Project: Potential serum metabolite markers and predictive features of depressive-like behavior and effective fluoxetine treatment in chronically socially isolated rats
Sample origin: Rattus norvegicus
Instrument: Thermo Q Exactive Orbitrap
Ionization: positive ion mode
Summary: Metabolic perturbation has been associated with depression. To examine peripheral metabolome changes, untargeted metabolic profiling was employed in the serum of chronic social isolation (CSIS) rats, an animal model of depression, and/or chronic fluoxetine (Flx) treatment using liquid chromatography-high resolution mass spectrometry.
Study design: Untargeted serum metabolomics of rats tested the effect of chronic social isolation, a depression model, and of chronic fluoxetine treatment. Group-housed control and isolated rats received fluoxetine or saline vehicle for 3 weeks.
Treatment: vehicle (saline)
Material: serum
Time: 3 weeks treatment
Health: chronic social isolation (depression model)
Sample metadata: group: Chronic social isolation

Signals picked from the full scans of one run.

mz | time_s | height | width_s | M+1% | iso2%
496.3388 | 734 | 4.5e5 | 109 | 29 | -
166.0860 | 734 | 4.3e5 | 162 | - | -
277.0376 | 734 | 4.1e5 | 13 | - | -
203.1022 | 734 | 3.5e5 | 16 | - | -
107.0467 | 734 | 3.3e5 | 16 | - | -
304.0483 | 734 | 3.0e5 | 13 | - | -
234.0820 | 734 | 2.9e5 | 13 | - | -
524.3701 | 734 | 2.0e5 | 156 | - | -
70.0287 | 734 | 1.7e5 | 13 | - | -
168.0386 | 734 | 1.1e5 | 178 | - | -
133.0641 | 734 | 1.1e5 | 26 | - | -
154.0205 | 734 | 1.1e5 | 13 | - | -
157.0605 | 734 | 1.1e5 | 13 | - | -
92.0463 | 734 | 1.1e5 | 13 | - | -
156.0765 | 734 | 5.8e4 | 13 | - | -
274.0895 | 734 | 5.4e4 | 10 | - | -
251.0996 | 734 | 5.1e4 | 40 | - | -
228.0064 | 734 | 4.2e4 | 20 | - | -
204.1227 | 734 | 3.6e4 | 96 | - | -
168.0762 | 734 | 2.4e4 | 40 | - | -
356.3514 | 734 | 2.2e4 | 30 | - | -
144.9819 | 737 | 9.0e5 | 23 | - | -
896.4835 | 737 | 2.9e5 | 13 | 115 | -
234.0968 | 737 | 8.9e4 | 30 | - | -
252.1073 | 737 | 7.3e4 | 23 | - | -
331.1106 | 737 | 4.2e4 | 30 | - | -
352.3201 | 737 | 2.6e4 | 103 | - | -
139.0550 | 741 | 6.8e5 | 13 | - | -
178.0084 | 741 | 6.6e5 | 13 | - | -
249.1076 | 741 | 3.8e5 | 13 | - | -
70.0652 | 741 | 2.4e5 | 24 | - | -
183.0190 | 741 | 9.8e4 | 10 | - | -
126.0548 | 741 | 5.4e4 | 156 | - | -
146.1173 | 741 | 2.6e4 | 100 | - | -
61.0398 | 744 | 5.8e5 | 20 | - | -
74.0600 | 744 | 5.5e5 | 33 | - | -
199.9903 | 744 | 2.2e5 | 13 | - | -
124.0887 | 744 | 1.2e5 | 52 | - | -
138.0547 | 744 | 8.7e4 | 20 | - | -
267.9774 | 744 | 8.3e4 | 10 | - | -
310.1125 | 744 | 6.6e4 | 33 | - | -
240.1056 | 744 | 5.6e4 | 149 | - | -
238.1114 | 744 | 4.4e4 | 90 | - | -
310.1320 | 744 | 3.8e4 | 24 | - | -
242.9250 | 744 | 2.3e4 | 17 | - | -
118.1225 | 744 | 2.2e4 | 60 | - | -
88.0756 | 747 | 7.7e5 | 30 | - | -
60.0558 | 747 | 5.5e5 | 46 | - | -
141.1132 | 747 | 5.1e5 | 40 | 7 | -
146.0810 | 747 | 3.7e5 | 50 | - | -
270.9772 | 747 | 5.4e4 | 17 | - | -
294.9383 | 747 | 3.5e4 | 17 | - | -
216.9224 | 747 | 2.8e4 | 14 | - | -
174.0815 | 747 | 2.1e4 | 24 | - | -
196.1258 | 747 | 2.1e4 | 33 | - | -
162.0581 | 747 | 2.0e4 | 27 | - | -
144.9819 | 751 | 1.5e6 | 73 | - | -
146.9801 | 751 | 6.7e5 | 40 | 5 | -
110.0199 | 751 | 3.4e5 | 14 | - | -
164.0916 | 751 | 3.3e5 | 14 | - | -
184.9853 | 751 | 1.1e5 | 17 | - | -
103.9551 | 751 | 4.8e4 | 149 | - | -
172.1522 | 751 | 3.5e4 | 235 | - | -
198.0042 | 751 | 3.0e4 | 17 | - | -
381.2594 | 751 | 1.9e4 | 17 | - | -
309.1286 | 754 | 2.0e5 | 33 | - | -
212.1003 | 754 | 1.8e5 | 13 | - | -
375.2019 | 754 | 7.7e4 | 13 | - | -
273.0816 | 754 | 5.0e4 | 17 | - | -
83.0400 | 754 | 4.6e4 | 50 | - | -
107.9667 | 754 | 3.0e4 | 17 | - | -
238.0889 | 754 | 2.5e4 | 24 | - | -
100.0789 | 754 | 2.1e4 | 57 | - | -
113.1072 | 758 | 6.5e5 | 17 | - | -
129.1021 | 758 | 6.3e5 | 17 | 6 | -
402.1256 | 758 | 2.9e5 | 20 | - | -
227.0634 | 758 | 2.0e5 | 10 | - | -
249.0453 | 758 | 1.8e5 | 10 | - | -
860.4703 | 758 | 7.4e4 | 27 | 45 | -
406.1326 | 758 | 5.2e4 | 14 | - | -
404.1207 | 758 | 3.0e4 | 14 | - | -
104.1068 | 761 | 1.4e6 | 63 | - | -
188.0551 | 761 | 2.3e5 | 13 | - | -
302.2067 | 761 | 1.7e5 | 40 | - | -
124.0887 | 761 | 1.3e5 | 37 | - | -
142.0497 | 761 | 1.3e5 | 17 | - | -
83.0685 | 761 | 1.0e5 | 27 | - | -
156.0419 | 761 | 4.5e4 | 99 | - | -
96.0573 | 761 | 2.6e4 | 93 | - | -
71.0127 | 761 | 2.2e4 | 100 | - | -
202.1072 | 761 | 2.2e4 | 30 | - | -
70.0651 | 764 | 1.5e6 | 10 | 4 | -
214.0584 | 764 | 1.3e6 | 13 | - | -
177.1001 | 764 | 8.2e5 | 10 | - | -
115.0864 | 764 | 7.6e5 | 13 | - | -
220.0664 | 764 | 7.3e5 | 20 | 7 | -
200.1026 | 764 | 7.1e5 | 10 | - | -
84.0806 | 764 | 6.4e5 | 20 | - | -
114.0548 | 764 | 5.9e5 | 13 | - | -
133.0969 | 764 | 3.9e5 | 10 | - | -
141.0656 | 764 | 3.6e5 | 13 | - | -
160.0733 | 764 | 3.4e5 | 13 | - | -
177.0867 | 764 | 2.5e5 | 13 | - | -
271.0481 | 764 | 2.3e5 | 13 | - | -
153.0632 | 764 | 1.7e5 | 13 | - | -
181.0580 | 764 | 1.7e5 | 13 | - | -
130.0972 | 764 | 1.4e5 | 13 | - | -
758.5674 | 764 | 1.0e5 | 152 | 62 | -
131.0813 | 764 | 7.9e4 | 16 | - | -
786.5979 | 764 | 4.7e4 | 146 | - | -
236.0403 | 764 | 4.5e4 | 13 | - | -
155.0811 | 764 | 3.3e4 | 169 | - | -
85.0760 | 764 | 2.9e4 | 37 | - | -
75.0633 | 764 | 2.7e4 | 100 | - | -
520.5074 | 764 | 2.6e4 | 93 | - | -
223.1062 | 764 | 2.5e4 | 90 | - | -
112.0867 | 764 | 2.5e4 | 86 | - | -
126.0183 | 764 | 2.5e4 | 90 | - | -
566.3199 | 764 | 2.4e4 | 33 | - | -
189.0462 | 764 | 2.3e4 | 90 | - | -
165.0100 | 764 | 2.3e4 | 43 | - | -
105.0698 | 764 | 1.8e4 | 26 | - | -
269.2103 | 764 | 1.8e4 | 23 | - | -
156.1018 | 764 | 1.7e4 | 23 | - | -
395.1615 | 768 | 2.9e5 | 13 | - | -
417.1433 | 768 | 1.1e5 | 13 | - | -
522.3549 | 768 | 7.1e4 | 106 | - | -
651.2433 | 768 | 4.4e4 | 16 | - | -
68.0495 | 768 | 3.3e4 | 20 | - | -
119.0602 | 768 | 2.9e4 | 83 | - | -
180.0653 | 768 | 2.8e4 | 93 | - | -
109.0714 | 768 | 2.7e4 | 93 | - | -
138.0660 | 768 | 2.4e4 | 73 | - | -
226.1643 | 768 | 2.3e4 | 90 | - | -
216.1225 | 768 | 1.9e4 | 23 | - | -
72.0444 | 768 | 1.8e4 | 93 | - | -
288.0742 | 771 | 1.4e5 | 33 | - | -
270.0636 | 771 | 1.3e5 | 30 | - | -
286.1391 | 771 | 1.2e5 | 17 | - | -
191.0659 | 771 | 1.1e5 | 10 | - | -
83.0516 | 771 | 9.2e4 | 43 | - | -
288.0536 | 771 | 4.8e4 | 16 | - | -
288.1911 | 771 | 2.4e4 | 27 | - | -
256.0907 | 771 | 1.9e4 | 73 | - | -
98.0962 | 771 | 1.6e4 | 30 | - | -
401.1733 | 774 | 2.1e5 | 13 | - | -
99.0551 | 774 | 4.5e4 | 272 | - | -
266.1591 | 777 | 2.0e5 | 13 | - | -
89.0684 | 777 | 1.8e5 | 10 | - | -
314.1227 | 777 | 1.3e5 | 13 | - | -
126.0218 | 777 | 8.7e4 | 60 | - | -
121.0646 | 777 | 2.6e4 | 69 | - | -
90.0912 | 781 | 5.0e5 | 86 | - | -
305.1448 | 781 | 4.8e5 | 13 | - | -
238.0446 | 781 | 3.4e5 | 13 | - | -
180.0863 | 781 | 9.9e4 | 23 | - | -
425.2108 | 781 | 8.5e4 | 17 | - | -
195.0037 | 781 | 4.3e4 | 17 | - | -
834.8862 | 781 | 4.1e4 | 63 | 80 | -
140.0105 | 781 | 3.4e4 | 13 | - | -
259.0908 | 781 | 2.8e4 | 27 | - | -
281.1060 | 781 | 2.3e4 | 47 | - | -
250.0915 | 781 | 2.1e4 | 27 | - | -
235.0920 | 784 | 7.1e5 | 13 | 7 | -
138.9951 | 784 | 5.5e5 | 13 | - | -
298.1002 | 784 | 3.9e5 | 13 | 15 | -
224.0112 | 784 | 3.3e5 | 13 | - | -
110.0199 | 784 | 2.0e5 | 20 | - | -
196.0164 | 784 | 1.4e5 | 13 | - | -
320.0821 | 784 | 1.3e5 | 13 | - | -
180.9894 | 784 | 1.3e5 | 46 | - | -
141.9579 | 784 | 1.2e5 | 43 | - | -
181.9879 | 784 | 1.0e5 | 199 | - | -
157.0057 | 784 | 9.7e4 | 13 | - | -
342.0639 | 784 | 6.3e4 | 17 | - | -
198.0041 | 784 | 6.3e4 | 17 | - | -
128.9506 | 784 | 5.4e4 | 23 | - | -
259.1758 | 784 | 5.4e4 | 13 | - | -
240.1335 | 784 | 4.9e4 | 13 | - | -
113.9633 | 784 | 4.4e4 | 69 | - | -
152.9946 | 784 | 4.2e4 | 63 | - | -
200.9961 | 784 | 3.0e4 | 60 | - | -
136.9998 | 784 | 2.8e4 | 60 | - | -
168.0652 | 784 | 2.5e4 | 93 | - | -
201.9906 | 784 | 2.1e4 | 50 | - | -
132.0805 | 784 | 1.8e4 | 46 | - | -
64.0159 | 787 | 1.5e6 | 40 | - | -
162.1122 | 787 | 9.9e5 | 23 | - | -
279.0556 | 787 | 4.7e4 | 13 | - | -
268.1017 | 787 | 3.4e4 | 30 | - | -
347.2070 | 787 | 3.4e4 | 13 | - | -
191.0400 | 787 | 2.5e4 | 50 | - | -
344.2272 | 787 | 1.9e4 | 30 | - | -
105.0738 | 787 | 1.8e4 | 56 | - | -
133.0606 | 791 | 1.7e5 | 13 | - | -
181.0080 | 791 | 2.2e4 | 53 | - | -
150.0135 | 791 | 2.1e4 | 27 | - | -
105.0422 | 794 | 1.3e6 | 23 | - | -
84.0806 | 794 | 5.9e5 | 30 | - | -
130.1588 | 794 | 5.7e5 | 27 | - | -
124.0886 | 794 | 1.2e5 | 33 | - | -
295.0951 | 794 | 1.2e5 | 13 | - | -
226.9509 | 794 | 1.1e5 | 106 | - | -
138.1023 | 794 | 4.5e4 | 17 | - | -
243.0944 | 794 | 4.3e4 | 20 | - | -
220.0812 | 794 | 3.5e4 | 27 | - | -
123.0805 | 794 | 2.8e4 | 90 | - | -
178.0084 | 794 | 2.5e4 | 53 | - | -
406.3282 | 794 | 2.1e4 | 40 | - | -
242.9249 | 794 | 2.1e4 | 53 | - | -
256.1750 | 794 | 2.0e4 | 100 | - | -
169.0968 | 797 | 6.4e5 | 26 | 10 | -
152.0703 | 797 | 4.7e5 | 30 | 9 | -
146.0809 | 797 | 2.8e5 | 23 | - | -
134.0598 | 797 | 1.0e5 | 30 | - | -
84.0660 | 797 | 7.2e4 | 46 | - | -
88.0505 | 797 | 5.4e4 | 103 | - | -
338.1547 | 797 | 3.6e4 | 23 | - | -
171.1124 | 797 | 2.8e4 | 26 | - | -
294.9381 | 797 | 2.3e4 | 50 | - | -
178.0859 | 797 | 2.1e4 | 60 | - | -
189.0801 | 797 | 1.8e4 | 86 | - | -
61.0398 | 801 | 6.5e5 | 73 | - | -
277.0458 | 801 | 5.1e5 | 13 | - | -
299.0277 | 801 | 2.8e5 | 13 | - | -
206.1019 | 801 | 1.3e5 | 27 | - | -
184.1442 | 801 | 1.3e5 | 17 | - | -
126.0217 | 801 | 1.1e5 | 13 | - | -
151.0863 | 801 | 5.7e4 | 36 | - | -
85.0395 | 801 | 3.0e4 | 275 | - | -
188.0915 | 801 | 2.9e4 | 40 | - | -
100.0788 | 801 | 2.3e4 | 30 | - | -
83.0746 | 801 | 2.1e4 | 50 | - | -
151.0613 | 801 | 1.8e4 | 60 | - | -
162.0910 | 801 | 1.6e4 | 30 | - | -
224.1124 | 804 | 2.1e5 | 27 | 9 | -
154.0496 | 804 | 2.6e4 | 100 | - | -
304.8936 | 804 | 2.2e4 | 37 | - | -
84.0806 | 807 | 6.7e5 | 43 | - | -
130.1588 | 807 | 6.1e5 | 50 | - | -
238.1544 | 807 | 4.6e5 | 13 | - | -
86.0962 | 807 | 4.6e5 | 20 | - | -
120.0653 | 807 | 4.5e5 | 73 | - | -
70.0651 | 807 | 2.6e5 | 43 | - | -
246.0943 | 807 | 2.5e5 | 30 | 9 | -
698.3399 | 807 | 2.1e5 | 13 | 83 | -
288.1909 | 807 | 1.7e5 | 20 | - | -
243.1446 | 807 | 1.7e5 | 17 | - | -
262.1027 | 807 | 1.1e5 | 10 | - | -
302.1339 | 807 | 8.3e4 | 13 | - | -
254.1495 | 807 | 4.5e4 | 17 | - | -
121.0839 | 807 | 3.3e4 | 103 | - | -
139.0500 | 807 | 2.8e4 | 90 | - | -
91.0946 | 807 | 2.7e4 | 103 | - | -
188.0703 | 807 | 2.5e4 | 43 | - | -
95.0562 | 807 | 2.4e4 | 43 | - | -
159.1126 | 807 | 2.4e4 | 90 | - | -
230.2474 | 807 | 2.3e4 | 36 | - | -
174.0815 | 807 | 2.2e4 | 53 | - | -
105.9533 | 807 | 2.2e4 | 86 | - | -
112.0392 | 807 | 2.0e4 | 46 | - | -
162.0580 | 807 | 2.0e4 | 36 | - | -
152.1069 | 807 | 1.9e4 | 46 | - | -
128.0617 | 807 | 1.7e4 | 23 | - | -
165.0098 | 807 | 1.7e4 | 33 | - | -
201.0729 | 807 | 1.7e4 | 40 | - | -
89.0425 | 807 | 1.6e4 | 46 | - | -
104.1068 | 811 | 1.3e6 | 23 | - | -
60.0558 | 811 | 4.9e5 | 46 | - | -
582.2920 | 811 | 4.6e5 | 17 | 49 | -
266.1590 | 811 | 2.6e5 | 13 | - | -
227.1385 | 811 | 2.0e5 | 10 | - | -
124.0755 | 811 | 6.2e4 | 66 | - | -
254.0936 | 811 | 4.7e4 | 122 | - | -
81.0423 | 811 | 4.6e4 | 93 | - | -
227.0835 | 811 | 4.1e4 | 103 | - | -
668.3337 | 811 | 4.1e4 | 17 | - | -
189.0730 | 811 | 4.1e4 | 73 | - | -
216.9223 | 811 | 3.6e4 | 53 | - | -
205.0411 | 811 | 2.5e4 | 26 | - | -
84.0610 | 811 | 2.5e4 | 30 | - | -
82.9448 | 811 | 2.2e4 | 40 | - | -
787.6005 | 811 | 2.1e4 | 33 | - | -
140.0816 | 811 | 2.1e4 | 40 | - | -
116.0662 | 811 | 2.0e4 | 26 | - | -
132.0965 | 811 | 1.8e4 | 26 | - | -
146.9801 | 814 | 6.0e5 | 73 | - | -
104.0704 | 814 | 3.1e5 | 83 | - | -
169.9770 | 814 | 5.6e4 | 26 | - | -
145.9852 | 814 | 5.6e4 | 149 | - | -
153.0107 | 814 | 5.5e4 | 23 | - | -
137.9872 | 814 | 5.3e4 | 26 | - | -
167.9983 | 814 | 2.8e4 | 40 | - | -
354.9310 | 814 | 2.4e4 | 30 | - | -
118.1224 | 814 | 2.3e4 | 89 | - | -
79.0428 | 814 | 2.1e4 | 20 | - | -
114.0660 | 817 | 8.7e5 | 119 | - | -
632.8157 | 817 | 6.6e5 | 13 | 66 | -
141.1132 | 817 | 4.9e5 | 46 | - | -
86.0962 | 817 | 4.8e5 | 33 | - | -
146.0809 | 817 | 2.5e5 | 53 | - | -
76.0757 | 817 | 7.6e4 | 129 | - | -
309.1284 | 817 | 7.4e4 | 13 | - | -
231.1697 | 817 | 5.2e4 | 13 | - | -
89.0708 | 817 | 4.9e4 | 60 | - | -
393.2965 | 817 | 4.6e4 | 60 | - | -
250.1771 | 817 | 4.4e4 | 63 | - | -
474.2550 | 817 | 4.3e4 | 13 | - | -
238.0863 | 817 | 4.2e4 | 106 | - | -
238.0888 | 817 | 4.2e4 | 33 | - | -
143.1177 | 817 | 3.9e4 | 116 | - | -
371.3145 | 817 | 3.3e4 | 103 | - | -
232.1116 | 817 | 3.1e4 | 86 | - | -
77.0700 | 817 | 2.8e4 | 83 | - | -
137.9982 | 817 | 2.6e4 | 23 | - | -
128.0816 | 817 | 2.4e4 | 103 | - | -
356.3514 | 817 | 2.4e4 | 50 | - | -
154.0584 | 817 | 2.3e4 | 70 | - | -
589.3175 | 817 | 2.2e4 | 17 | - | -
196.0036 | 817 | 2.2e4 | 46 | - | -
806.5660 | 817 | 2.0e4 | 36 | - | -
150.0912 | 817 | 1.7e4 | 20 | - | -
170.1172 | 817 | 1.7e4 | 50 | - | -
777.3737 | 820 | 4.4e5 | 13 | 68 | -
80.9478 | 820 | 5.5e4 | 46 | - | -
107.9666 | 820 | 5.2e4 | 43 | - | -
270.9769 | 820 | 5.0e4 | 43 | - | -
267.1713 | 820 | 4.6e4 | 103 | - | -
246.1079 | 820 | 4.6e4 | 13 | - | -
241.0288 | 820 | 3.6e4 | 50 | - | -
219.0970 | 820 | 3.2e4 | 36 | - | -
243.9411 | 820 | 3.1e4 | 36 | - | -
192.1016 | 820 | 2.1e4 | 50 | - | -
160.1806 | 820 | 1.7e4 | 23 | - | -
260.0524 | 824 | 2.1e5 | 13 | - | -
163.0711 | 824 | 8.7e4 | 13 | - | -
227.1749 | 824 | 8.5e4 | 20 | - | -
182.0922 | 824 | 6.9e4 | 16 | - | -
305.1237 | 824 | 5.2e4 | 17 | - | -
156.1381 | 824 | 3.3e4 | 103 | - | -
109.0759 | 824 | 3.0e4 | 103 | - | -
413.2650 | 824 | 2.1e4 | 46 | - | -
502.2871 | 834 | 6.3e5 | 10 | - | -
187.1438 | 834 | 3.5e5 | 13 | - | -
83.0521 | 834 | 1.0e5 | 33 | - | -
238.0268 | 834 | 5.1e4 | 20 | - | -
137.0707 | 834 | 2.6e4 | 136 | - | -
178.9904 | 834 | 2.6e4 | 66 | - | -
296.0650 | 837 | 1.6e6 | 17 | 9 | 6
64.0159 | 837 | 1.4e6 | 20 | - | -
124.9993 | 837 | 9.9e5 | 17 | - | -
221.0180 | 837 | 8.7e5 | 20 | - | -
259.1070 | 837 | 8.2e5 | 17 | - | -
64.5263 | 837 | 7.3e5 | 17 | - | -
665.7444 | 837 | 7.1e5 | 13 | - | -
537.6952 | 837 | 4.6e5 | 13 | - | -
605.1810 | 837 | 4.1e5 | 17 | 21 | -
166.0260 | 837 | 4.1e5 | 17 | - | -
140.0104 | 837 | 4.1e5 | 13 | - | -
553.1672 | 837 | 3.9e5 | 17 | 17 | -
408.6423 | 837 | 3.1e5 | 17 | - | -
98.9841 | 837 | 2.8e5 | 17 | - | -
571.1873 | 837 | 1.7e5 | 17 | 45 | -
358.0339 | 837 | 1.5e5 | 20 | - | -
358.1122 | 837 | 1.5e5 | 13 | - | -
442.6359 | 837 | 1.3e5 | 17 | - | -
443.5872 | 837 | 1.1e5 | 17 | - | -
64.7771 | 837 | 8.1e4 | 13 | - | -
70.0216 | 837 | 6.9e4 | 17 | - | -
409.1440 | 837 | 6.2e4 | 17 | - | -
98.9824 | 837 | 5.5e4 | 26 | - | -
281.0879 | 837 | 5.5e4 | 17 | - | -
163.0305 | 837 | 4.0e4 | 46 | - | -
80.0367 | 837 | 3.9e4 | 23 | - | -
760.5778 | 837 | 3.5e4 | 73 | - | -
122.0598 | 837 | 3.3e4 | 103 | - | -
523.3576 | 837 | 2.9e4 | 73 | - | -
221.1103 | 840 | 6.0e5 | 188 | 12 | -
82.0480 | 840 | 2.9e5 | 56 | - | -
213.1594 | 840 | 1.8e5 | 17 | - | -
83.0683 | 840 | 1.4e5 | 23 | - | -
317.1577 | 840 | 1.3e5 | 20 | - | -
284.1058 | 840 | 1.1e5 | 17 | - | -
141.1019 | 840 | 8.1e4 | 17 | - | -
83.0802 | 840 | 6.3e4 | 50 | - | -
209.1380 | 840 | 5.0e4 | 46 | - | -
413.6206 | 840 | 4.3e4 | 13 | - | -
579.6805 | 840 | 4.1e4 | 13 | - | -
92.0367 | 840 | 2.4e4 | 169 | - | -
152.0259 | 840 | 2.3e4 | 33 | - | -
105.0422 | 844 | 1.2e6 | 20 | - | -
84.0572 | 844 | 7.5e5 | 40 | - | -
86.0962 | 844 | 4.3e5 | 189 | - | -
348.0784 | 844 | 4.3e5 | 23 | 12 | -
60.0446 | 844 | 2.7e5 | 143 | - | -
285.0690 | 844 | 8.7e4 | 17 | - | -
131.0813 | 844 | 7.0e4 | 26 | - | -
392.1049 | 844 | 5.5e4 | 23 | - | -
595.1517 | 844 | 5.0e4 | 23 | - | -
380.0158 | 844 | 4.6e4 | 23 | - | -
